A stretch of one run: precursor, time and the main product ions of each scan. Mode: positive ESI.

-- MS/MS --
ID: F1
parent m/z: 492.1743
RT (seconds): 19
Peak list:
104.053;0.20
133.031;0.39
150.058;1.00
151.060;0.08
152.055;0.05
365.107;0.13

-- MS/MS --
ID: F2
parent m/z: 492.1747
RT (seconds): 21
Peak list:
104.053;0.23
133.032;0.46
150.059;1.00
151.061;0.06
152.054;0.08
365.108;0.07

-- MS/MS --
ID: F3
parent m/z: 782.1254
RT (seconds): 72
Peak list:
144.081;1.00
145.083;0.09
161.109;0.27
622.030;0.25

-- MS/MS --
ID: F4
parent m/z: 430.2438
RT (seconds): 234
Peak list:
115.037;0.07
123.118;0.11
159.064;0.18
165.089;0.11
216.124;1.00
217.127;0.15
242.136;0.04
271.060;0.17
430.242;0.13

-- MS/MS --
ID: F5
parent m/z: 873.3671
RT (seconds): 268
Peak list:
433.174;0.27
434.178;0.07
463.184;1.00
464.187;0.28
465.191;0.05

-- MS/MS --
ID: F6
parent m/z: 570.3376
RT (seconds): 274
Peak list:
104.108;0.26
124.999;0.04
177.058;0.04
184.073;1.00
185.077;0.05
258.113;0.07
412.207;0.10
463.178;0.04
515.171;0.05
534.319;0.12
552.324;0.14
570.337;0.15

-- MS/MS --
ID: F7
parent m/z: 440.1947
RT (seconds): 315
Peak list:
117.032;0.10
145.028;0.59
149.059;0.05
177.055;1.00
178.059;0.09
187.039;0.05
308.072;0.17
325.098;0.05
351.089;0.18
422.167;0.07

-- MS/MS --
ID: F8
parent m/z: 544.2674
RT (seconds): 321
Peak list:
177.053;0.06
526.261;0.04
542.247;0.04
544.268;1.00

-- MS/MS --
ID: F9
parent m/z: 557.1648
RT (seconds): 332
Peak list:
109.030;0.04
145.027;0.25
169.050;0.23
177.054;1.00
178.057;0.18
184.075;0.09
303.090;0.05
504.312;0.06

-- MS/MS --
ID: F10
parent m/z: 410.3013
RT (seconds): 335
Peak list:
114.066;1.00
159.121;0.06
295.226;0.05
355.260;0.07
410.298;0.22

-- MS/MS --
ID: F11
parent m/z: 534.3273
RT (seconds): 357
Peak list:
104.106;0.15
184.073;1.00
185.075;0.05
365.319;0.07
383.334;0.08
463.287;0.07
518.328;0.06
534.326;0.12

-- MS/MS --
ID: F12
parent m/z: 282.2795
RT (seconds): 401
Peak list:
109.099;0.06
125.004;0.06
184.075;0.20
240.096;0.06
282.278;1.00

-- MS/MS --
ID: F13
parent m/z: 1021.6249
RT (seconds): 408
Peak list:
104.107;0.05
184.073;0.13
520.340;1.00
521.344;0.27
522.346;0.05

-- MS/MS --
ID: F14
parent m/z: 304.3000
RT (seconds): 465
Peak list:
80.049;0.10
304.300;1.00

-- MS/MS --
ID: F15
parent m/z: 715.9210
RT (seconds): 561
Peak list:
135.118;0.05
184.073;0.41
186.072;0.07
204.092;0.09
239.238;0.06
247.241;0.08
264.270;0.12
520.511;0.06
575.508;0.21
576.510;0.06
577.519;1.00
578.485;0.07
578.525;0.21
601.521;0.08

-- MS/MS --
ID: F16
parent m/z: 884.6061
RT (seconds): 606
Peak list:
184.073;0.37
265.252;0.05
283.018;0.66
284.010;0.05
286.993;0.06
305.981;0.06
307.263;0.10
577.523;0.04
578.519;0.03
603.534;0.22
604.541;0.15
605.548;0.05
626.513;0.03
881.518;0.04
881.610;0.06
882.103;0.09
882.520;0.04
882.605;0.08
884.608;1.00

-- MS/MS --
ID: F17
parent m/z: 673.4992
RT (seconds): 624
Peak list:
184.073;0.07
277.219;0.03
335.217;0.08
391.244;0.03
467.112;0.03
575.503;0.23
576.503;0.06
577.506;0.04
671.444;0.05
671.480;0.09
673.501;1.00

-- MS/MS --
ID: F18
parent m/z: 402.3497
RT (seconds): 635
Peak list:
121.066;0.05
136.052;0.32
137.059;1.00
138.067;0.44
149.060;0.04
150.067;0.19
151.072;0.05
163.075;0.13
177.091;0.81
178.094;0.15
191.106;0.08
402.350;0.53

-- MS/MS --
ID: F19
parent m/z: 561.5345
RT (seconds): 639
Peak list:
250.252;0.08
262.253;1.00
263.258;0.32
264.263;0.09
280.263;0.21
281.268;0.05
282.281;0.15
299.303;0.09
308.295;0.09
310.309;0.05
325.322;0.11
334.306;0.05
351.340;0.07
542.490;0.06
561.536;0.05

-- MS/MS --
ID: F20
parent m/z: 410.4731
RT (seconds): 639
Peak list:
408.417;0.13
410.474;1.00

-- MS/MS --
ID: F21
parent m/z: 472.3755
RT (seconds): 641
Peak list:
151.076;0.06
152.998;0.05
167.071;0.12
188.105;0.46
207.104;0.05
216.137;0.56
217.140;0.16
218.116;0.25
219.127;0.05
234.150;1.00
235.150;0.12
431.348;0.07

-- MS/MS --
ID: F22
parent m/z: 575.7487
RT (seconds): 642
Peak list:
115.076;0.05
322.311;0.28
323.313;0.05
339.337;1.00
340.340;0.24
341.342;0.07
367.368;0.07

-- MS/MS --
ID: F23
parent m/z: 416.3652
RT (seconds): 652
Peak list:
150.067;0.17
151.075;1.00
152.080;0.14
177.091;0.07
191.107;0.17
416.366;0.21

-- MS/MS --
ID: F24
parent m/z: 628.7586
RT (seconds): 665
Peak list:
117.087;0.07
200.235;0.06
313.195;0.07
313.269;0.08
319.222;0.11
363.344;0.06
365.350;0.14
367.366;0.18
368.378;0.07
389.257;0.11
447.299;0.12
505.337;0.07
525.345;0.06
621.427;0.07
625.033;0.07
628.761;1.00

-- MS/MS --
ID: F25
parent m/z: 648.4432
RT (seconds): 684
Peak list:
80.948;0.06
117.090;0.08
175.136;0.04
264.269;0.07
313.200;0.04
341.351;0.05
365.353;0.05
366.355;0.04
371.239;0.04
380.242;0.04
389.251;0.15
409.260;0.06
409.766;0.04
438.286;0.05
447.292;0.04
467.308;0.04
563.381;0.04
603.592;0.10
604.578;0.06
621.431;0.06
632.467;0.05
641.440;0.04
648.443;1.00

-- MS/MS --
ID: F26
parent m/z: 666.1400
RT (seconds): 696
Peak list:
233.174;0.34
263.246;0.36
337.276;0.59
380.237;0.43
389.253;0.62
438.287;0.54
447.288;1.00
467.302;0.60
505.339;0.50
563.373;0.34
583.390;0.38

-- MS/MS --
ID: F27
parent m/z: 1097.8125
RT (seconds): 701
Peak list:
133.086;0.06
245.227;0.07
263.237;0.14
307.263;1.00
308.268;0.24
309.275;0.10
1007.651;0.10
1008.657;0.05
1097.812;0.37

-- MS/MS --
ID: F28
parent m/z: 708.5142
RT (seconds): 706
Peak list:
439.205;0.07
495.266;0.57
496.270;0.18
551.331;0.82
552.332;0.35
607.392;1.00
608.395;0.36
609.403;0.08
663.454;0.86
664.459;0.42
665.460;0.10

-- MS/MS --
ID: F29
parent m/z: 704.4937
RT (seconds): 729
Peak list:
389.254;0.56
438.291;0.74
505.332;0.75
641.521;1.00
679.471;0.55

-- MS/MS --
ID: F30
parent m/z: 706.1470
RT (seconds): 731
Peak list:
117.089;0.04
175.136;0.05
409.262;0.05
438.293;0.07
438.790;0.07
447.291;0.07
467.305;0.08
496.331;0.08
496.833;0.06
525.348;0.06
563.377;0.05
621.431;0.05
641.507;0.07
679.457;0.09
706.147;1.00

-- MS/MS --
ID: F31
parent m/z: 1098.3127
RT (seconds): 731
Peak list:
133.086;0.08
245.228;0.09
263.238;0.13
264.240;0.07
281.246;0.04
307.263;1.00
308.267;0.20
309.276;0.07
1007.654;0.13
1008.650;0.08
1098.318;0.65

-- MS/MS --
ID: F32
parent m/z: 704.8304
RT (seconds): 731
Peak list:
389.250;0.79
409.270;1.00
438.289;0.62
438.787;0.63
497.332;0.54
505.336;0.81
525.854;0.65
554.375;0.92
641.510;0.70
679.470;0.82

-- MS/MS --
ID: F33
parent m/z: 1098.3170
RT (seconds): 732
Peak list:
95.086;0.04
133.088;0.10
245.226;0.09
263.236;0.16
307.265;1.00
308.268;0.22
309.277;0.06
657.958;0.04
1007.652;0.12
1008.658;0.07
1098.320;0.54

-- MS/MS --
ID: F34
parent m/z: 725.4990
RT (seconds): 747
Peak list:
438.285;0.12
496.337;0.06
563.389;0.06
621.422;0.06
679.467;0.06
725.498;1.00

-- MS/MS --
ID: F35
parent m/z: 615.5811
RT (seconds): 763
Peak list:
313.272;0.04
336.327;0.16
338.339;0.14
353.354;0.14
355.372;0.25
356.367;0.04
613.386;0.04
615.584;1.00

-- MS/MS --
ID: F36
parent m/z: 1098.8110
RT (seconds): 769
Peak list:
95.086;0.05
133.084;0.08
149.133;0.06
151.096;0.04
177.111;0.04
245.229;0.14
263.237;0.23
283.176;0.05
307.265;1.00
308.272;0.19
309.277;0.07
1007.652;0.09
1098.801;0.54

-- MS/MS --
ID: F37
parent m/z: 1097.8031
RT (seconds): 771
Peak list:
95.085;0.05
97.101;0.05
123.118;0.04
133.086;0.06
163.146;0.04
245.226;0.13
263.238;0.24
264.239;0.04
281.249;0.07
307.264;1.00
308.268;0.35
309.272;0.05
1008.640;0.09
1093.763;0.05
1094.088;0.06
1097.816;0.52

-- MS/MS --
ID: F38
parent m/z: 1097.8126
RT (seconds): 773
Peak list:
95.088;0.05
111.118;0.04
177.116;0.07
245.226;0.07
263.237;0.17
264.242;0.05
307.264;1.00
308.270;0.23
309.274;0.06
657.964;0.04
1007.649;0.06
1008.671;0.04
1094.083;0.04
1097.817;0.47

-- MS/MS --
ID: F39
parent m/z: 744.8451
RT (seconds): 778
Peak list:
409.262;0.06
438.285;0.10
496.325;0.08
505.336;0.07
525.349;0.07
563.382;0.09
737.512;0.06
744.844;1.00

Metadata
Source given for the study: food metagenome
MS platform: maXis
Method: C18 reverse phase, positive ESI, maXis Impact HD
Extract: ethanol-water
Material: food
Data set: GFOP - Food - Plate1-26;28
